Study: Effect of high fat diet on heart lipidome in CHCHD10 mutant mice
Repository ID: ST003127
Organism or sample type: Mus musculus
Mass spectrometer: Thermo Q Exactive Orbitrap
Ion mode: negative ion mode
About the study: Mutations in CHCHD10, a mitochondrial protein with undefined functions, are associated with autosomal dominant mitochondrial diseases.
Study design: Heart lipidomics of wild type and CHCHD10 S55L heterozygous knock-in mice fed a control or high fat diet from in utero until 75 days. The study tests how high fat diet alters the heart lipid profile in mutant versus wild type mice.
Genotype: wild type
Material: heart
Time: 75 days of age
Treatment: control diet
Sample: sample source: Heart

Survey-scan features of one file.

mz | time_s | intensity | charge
866.6231 | 1143 | 2.3e5 | 1
1584.1030 | 1143 | 1.3e5 | -
695.9947 | 1143 | 1.2e5 | -
1582.0780 | 1143 | 1.1e5 | -
753.5509 | 1143 | 1.1e5 | -
873.6001 | 1144 | 5.7e5 | 1
860.5442 | 1144 | 4.0e5 | 1
902.5133 | 1144 | 1.8e5 | -
1591.1509 | 1144 | 1.3e5 | -
899.5831 | 1144 | 1.3e5 | -
862.5960 | 1144 | 1.1e5 | -
758.5707 | 1144 | 1.1e5 | -
214.1547 | 1144 | 7.4e4 | -
1584.9378 | 1145 | 2.1e5 | 1
729.5889 | 1145 | 1.5e5 | -
1566.9652 | 1145 | 1.1e5 | -
802.6173 | 1145 | 1.1e5 | -
848.5821 | 1146 | 2.3e5 | -
936.5932 | 1146 | 2.0e5 | 1
852.5165 | 1146 | 1.1e5 | -
756.5540 | 1146 | 9.8e4 | -
1555.1535 | 1147 | 4.4e5 | 1
771.5715 | 1147 | 2.2e5 | -
826.4991 | 1147 | 2.1e5 | -
898.5794 | 1147 | 1.8e5 | -
827.5125 | 1147 | 1.8e5 | -
1533.0695 | 1147 | 1.5e5 | -
689.0072 | 1147 | 7.8e4 | -
1529.1313 | 1148 | 1.8e5 | -
1508.0676 | 1148 | 1.1e5 | -
929.4743 | 1148 | 9.7e4 | -
1586.1508 | 1150 | 3.6e5 | 1
864.5764 | 1150 | 3.1e5 | 1
726.5441 | 1150 | 1.5e5 | -
650.4978 | 1151 | 5.6e5 | 1
1494.0878 | 1151 | 5.2e5 | 1
782.5600 | 1151 | 4.3e5 | -
1540.0703 | 1151 | 3.4e5 | 1
1548.0958 | 1151 | 2.5e5 | 1
576.5429 | 1151 | 2.4e5 | -
634.8803 | 1151 | 2.2e5 | -
592.5291 | 1151 | 2.1e5 | -
1161.7266 | 1151 | 2.0e5 | -
1584.1272 | 1151 | 1.9e5 | 1
929.6235 | 1151 | 1.6e5 | -
1462.1238 | 1151 | 1.5e5 | -
1558.9213 | 1151 | 1.2e5 | 1
743.0753 | 1151 | 1.2e5 | -
309.1706 | 1151 | 5.8e4 | -
1566.0893 | 1152 | 5.6e5 | 1
1312.0542 | 1152 | 5.0e5 | 1
712.5278 | 1152 | 4.7e5 | 1
536.5046 | 1152 | 4.0e5 | 1
1576.1069 | 1152 | 4.0e5 | -
775.1160 | 1152 | 3.6e5 | 3
776.1192 | 1152 | 2.1e5 | 2
1280.0522 | 1152 | 1.9e5 | -
567.5108 | 1152 | 1.7e5 | -
210.3832 | 1152 | 7.5e4 | -
1580.1017 | 1153 | 4.7e5 | 1
818.5324 | 1153 | 4.3e5 | 1
1572.0760 | 1153 | 4.3e5 | 1
904.5055 | 1153 | 4.1e5 | -
858.5060 | 1153 | 3.6e5 | -
840.5748 | 1153 | 3.5e5 | 1
1560.1336 | 1153 | 2.8e5 | 1
1502.1036 | 1153 | 1.7e5 | -
690.0046 | 1153 | 1.6e5 | -
754.5574 | 1153 | 1.6e5 | -
1566.9710 | 1153 | 1.4e5 | -
602.8908 | 1153 | 1.4e5 | -
868.5491 | 1153 | 1.3e5 | -
568.5151 | 1153 | 1.3e5 | -
233.1543 | 1153 | 1.2e5 | -
210.3882 | 1153 | 9.5e4 | -
209.6803 | 1153 | 4.6e4 | -
327.2330 | 1153 | 4.3e4 | -
866.5896 | 1154 | 2.9e5 | 1
961.4779 | 1154 | 2.7e5 | 1
885.5483 | 1154 | 1.5e5 | -
650.9510 | 1154 | 1.5e5 | -
888.5265 | 1154 | 1.4e5 | -
911.5211 | 1154 | 1.3e5 | -
459.3267 | 1154 | 5.3e4 | -
209.6762 | 1154 | 4.5e4 | -
473.2825 | 1155 | 1.7e5 | -
1558.1086 | 1155 | 1.4e5 | -
961.6269 | 1156 | 2.8e5 | 1
852.5778 | 1156 | 1.4e5 | -
932.6377 | 1158 | 2.3e5 | 1
796.5868 | 1158 | 1.7e5 | -
905.5049 | 1158 | 1.7e5 | -
764.5244 | 1158 | 1.1e5 | -
871.5860 | 1158 | 8.8e4 | -
265.1475 | 1158 | 7.5e4 | -
859.5217 | 1159 | 4.1e5 | -
910.5228 | 1159 | 1.9e5 | -
676.5122 | 1159 | 1.3e5 | -
1266.9835 | 1159 | 7.7e4 | -
866.6298 | 1160 | 3.8e5 | 1
899.6131 | 1160 | 3.7e5 | 1
822.6020 | 1160 | 3.3e5 | -
598.4986 | 1160 | 2.3e5 | -
912.5929 | 1160 | 2.1e5 | -
1575.1581 | 1160 | 1.2e5 | -
312.1719 | 1160 | 8.9e4 | -
1259.7534 | 1160 | 8.8e4 | -
872.5937 | 1161 | 2.7e5 | 1
886.5568 | 1161 | 1.4e5 | -
1209.7335 | 1162 | 4.6e5 | 1
1536.0980 | 1162 | 3.0e5 | 1
924.5978 | 1162 | 1.5e5 | -
562.5193 | 1162 | 8.5e4 | -
1297.8363 | 1162 | 7.5e4 | -
922.5133 | 1163 | 4.2e5 | 1
1584.0977 | 1163 | 3.3e5 | -
810.6005 | 1163 | 2.4e5 | 1
1578.1467 | 1163 | 1.9e5 | 1
1592.1683 | 1163 | 1.7e5 | 1
848.6191 | 1163 | 1.4e5 | 1
997.5307 | 1163 | 1.1e5 | -
762.5088 | 1163 | 5.6e4 | -
1265.8102 | 1164 | 5.0e5 | 1
242.1759 | 1164 | 4.3e4 | -
1571.1203 | 1166 | 6.1e5 | 1
1560.0998 | 1166 | 5.5e5 | 1
793.1452 | 1166 | 3.2e5 | -
940.4854 | 1166 | 1.2e5 | 1
892.4815 | 1166 | 1.2e5 | -
407.2814 | 1166 | 4.4e4 | -
876.5168 | 1167 | 4.2e5 | -
1585.1020 | 1167 | 2.6e5 | -
979.6375 | 1167 | 2.4e5 | 1
850.5120 | 1167 | 2.0e5 | 1
821.5823 | 1167 | 1.6e5 | -
1538.1111 | 1167 | 1.3e5 | -
937.4810 | 1167 | 1.2e5 | -
701.5105 | 1167 | 1.1e5 | -
1298.8377 | 1167 | 8.6e4 | -
877.5289 | 1168 | 4.9e5 | 1
890.5326 | 1168 | 2.6e5 | 1
979.4868 | 1168 | 2.4e5 | 1
791.9859 | 1168 | 2.0e5 | -
1281.8433 | 1168 | 1.2e5 | 1
885.5476 | 1168 | 9.7e4 | -
481.3319 | 1168 | 7.9e4 | -
891.5972 | 1169 | 6.0e5 | 1
906.5342 | 1169 | 1.1e5 | -
836.5437 | 1170 | 5.9e5 | -
928.5321 | 1170 | 2.8e5 | 1
379.2682 | 1170 | 1.4e5 | -
664.3091 | 1170 | 1.4e5 | -
920.6413 | 1170 | 1.1e5 | -
850.5566 | 1170 | 1.1e5 | -
867.5951 | 1170 | 1.0e5 | -
326.1872 | 1170 | 9.7e4 | -
859.5285 | 1170 | 9.0e4 | -
898.5809 | 1170 | 8.1e4 | -
730.5393 | 1171 | 5.5e5 | 1
1574.1180 | 1171 | 2.3e5 | 1
890.5912 | 1171 | 2.1e5 | -
760.5875 | 1171 | 9.2e4 | -
689.0071 | 1171 | 8.1e4 | -
864.6115 | 1173 | 5.2e5 | 1
848.5442 | 1173 | 2.1e5 | 1
1494.0900 | 1173 | 1.9e5 | 1
1567.0902 | 1173 | 1.2e5 | -
880.5034 | 1173 | 1.0e5 | -
738.5443 | 1173 | 9.1e4 | -
765.5284 | 1173 | 5.0e4 | -
736.5707 | 1174 | 4.6e5 | 1
1532.1050 | 1174 | 2.3e5 | -
1520.1060 | 1174 | 2.0e5 | 1
1186.5991 | 1174 | 1.5e5 | -
886.5190 | 1174 | 9.1e4 | -
937.6299 | 1174 | 9.1e4 | -
296.4370 | 1174 | 6.6e4 | -
1552.1164 | 1175 | 1.1e5 | -
1534.1035 | 1175 | 6.0e4 | -
870.6220 | 1176 | 6.0e5 | -
1580.1625 | 1176 | 5.8e5 | 1
1528.1106 | 1176 | 5.8e5 | 1
802.5750 | 1176 | 4.9e5 | -
962.6791 | 1176 | 4.3e5 | 1
813.5401 | 1176 | 4.1e5 | 1
1512.1347 | 1176 | 3.5e5 | 1
1381.8573 | 1176 | 2.3e5 | 1
703.5392 | 1176 | 2.2e5 | -
1452.0797 | 1176 | 2.2e5 | 1
1518.0896 | 1176 | 1.8e5 | 1
1526.0951 | 1176 | 1.3e5 | 1
1594.1973 | 1177 | 6.1e5 | 1
874.5781 | 1177 | 4.5e5 | 1
1554.1431 | 1177 | 3.6e5 | 1
1488.1387 | 1177 | 3.0e5 | 1
1568.1732 | 1177 | 2.7e5 | 1
986.1695 | 1177 | 1.5e5 | -
1233.7340 | 1177 | 9.4e4 | -
1379.9729 | 1178 | 1.3e5 | 2
841.6143 | 1179 | 1.4e5 | -
